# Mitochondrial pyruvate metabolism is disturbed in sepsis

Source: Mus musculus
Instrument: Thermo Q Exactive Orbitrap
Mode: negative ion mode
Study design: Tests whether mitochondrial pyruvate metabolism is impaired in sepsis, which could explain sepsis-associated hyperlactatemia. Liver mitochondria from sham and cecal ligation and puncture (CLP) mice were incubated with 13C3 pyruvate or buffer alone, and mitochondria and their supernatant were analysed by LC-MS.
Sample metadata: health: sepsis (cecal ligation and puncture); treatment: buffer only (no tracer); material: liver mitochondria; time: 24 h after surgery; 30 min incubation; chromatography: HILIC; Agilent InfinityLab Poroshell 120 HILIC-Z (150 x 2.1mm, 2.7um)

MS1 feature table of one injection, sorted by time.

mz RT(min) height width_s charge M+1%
393.293 32.94 4.9e5 15 - -
406.307 32.95 3.4e6 169 1 12
816.488 32.95 2.3e6 18 - -
840.487 32.95 1.1e6 16 - -
815.484 32.98 4.7e6 18 - -
817.491 32.99 7.0e5 17 - -
283.263 33.00 1.3e7 3 - -
424.389 33.00 8.8e5 18 1 26
346.284 33.05 1.4e6 5 - -
507.371 33.06 5.6e5 129 - -
112.002 33.07 6.5e5 288 - -
844.604 33.07 5.4e5 118 - -
393.292 33.08 4.8e5 35 - -
85.029 33.09 7.7e5 7 - -
364.263 33.10 4.7e5 118 - -
333.278 33.11 7.9e5 17 - -
492.405 33.12 7.8e5 17 - -
669.626 33.12 5.7e5 54 - -
767.485 33.13 4.4e6 17 - -
469.437 33.13 1.3e6 17 1 33
791.485 33.14 5.7e6 16 1 51
213.074 33.14 7.1e5 164 - -
768.488 33.16 2.1e6 16 1 31
463.327 33.16 1.6e6 157 1 26
379.250 33.17 7.1e5 14 - -
729.624 33.18 2.0e6 13 1 54
630.558 33.18 1.2e6 13 1 24
673.394 33.18 1.1e6 21 - -
589.518 33.18 8.5e5 12 1 46
383.255 33.18 7.1e5 21 - -
523.331 33.18 4.5e5 30 - -
615.539 33.19 6.9e6 13 1 41
452.277 33.19 3.8e6 41 1 27
365.266 33.19 1.8e6 19 1 25
793.491 33.19 7.8e5 16 - -
502.414 33.19 4.9e5 15 - -
807.600 33.19 4.6e5 11 1 69
161.045 33.20 8.2e6 22 - -
116.928 33.20 8.1e6 60 - -
319.239 33.20 2.0e6 14 1 20
70.818 33.20 1.0e6 17 - -
316.260 33.20 6.5e5 17 - -
147.030 33.20 5.2e5 7 - -
129.092 33.20 4.6e5 209 - -
393.266 33.21 1.5e6 18 1 29
698.440 33.21 6.0e5 111 - -
629.554 33.22 3.1e6 14 - -
343.283 33.22 1.1e6 15 1 24
675.390 33.22 4.8e5 18 - -
283.255 33.23 4.2e6 10 1 22
329.268 33.23 1.8e6 17 1 24
346.284 33.23 1.3e6 9 - -
99.009 33.23 6.4e5 2 - -
569.543 33.24 1.2e6 14 - -
283.273 33.25 2.6e6 6 1 21
283.275 33.25 1.5e6 6 - -
85.029 33.25 8.2e5 39 - -
215.074 33.26 4.8e5 184 - -
744.489 33.27 1.8e6 15 - -
482.334 33.27 6.0e5 21 - -
323.294 33.28 4.8e5 21 - -
743.485 33.29 4.3e6 15 - -
147.030 33.29 5.9e5 6 - -
745.491 33.29 5.1e5 13 - -
283.259 33.30 9.5e6 7 1 18
283.256 33.32 4.1e6 11 - -
286.274 33.32 5.3e5 14 - -
616.462 33.33 2.1e6 27 1 40
526.459 33.33 9.0e5 41 - -
442.389 33.33 7.8e5 18 - -
619.481 33.35 2.8e6 23 1 20
736.518 33.36 3.9e6 15 1 50
346.284 33.36 1.3e6 9 - -
618.477 33.38 7.9e6 23 - -
96.170 33.38 6.3e5 12 - -
655.392 33.39 6.7e5 127 - -
429.369 33.40 1.6e6 29 - -
369.347 33.41 4.6e5 20 - -
841.500 33.43 5.9e6 17 1 54
213.078 33.45 9.1e6 362 1 6
214.070 33.45 3.9e6 350 - -
147.030 33.45 4.7e5 5 - -
90.836 33.46 1.8e6 7 - -
90.836 33.46 1.1e6 4 - -
212.080 33.46 5.6e5 8 - -
90.836 33.49 2.3e6 5 - -
90.948 33.49 1.0e6 17 - -
90.947 33.49 5.3e5 15 - -
819.636 33.49 5.2e5 91 - -
509.432 33.50 5.2e5 25 - -
346.284 33.52 1.3e6 15 - -
283.256 33.52 8.9e5 6 - -
697.438 33.54 1.2e6 125 - -
427.321 33.55 1.8e6 20 1 31
795.507 33.56 1.2e6 19 1 23
210.059 33.56 4.6e5 144 - -
604.461 33.58 5.5e5 15 1 42
793.500 33.60 8.7e6 20 1 51
359.293 33.60 9.3e5 18 1 31
393.294 33.61 5.4e5 32 - -
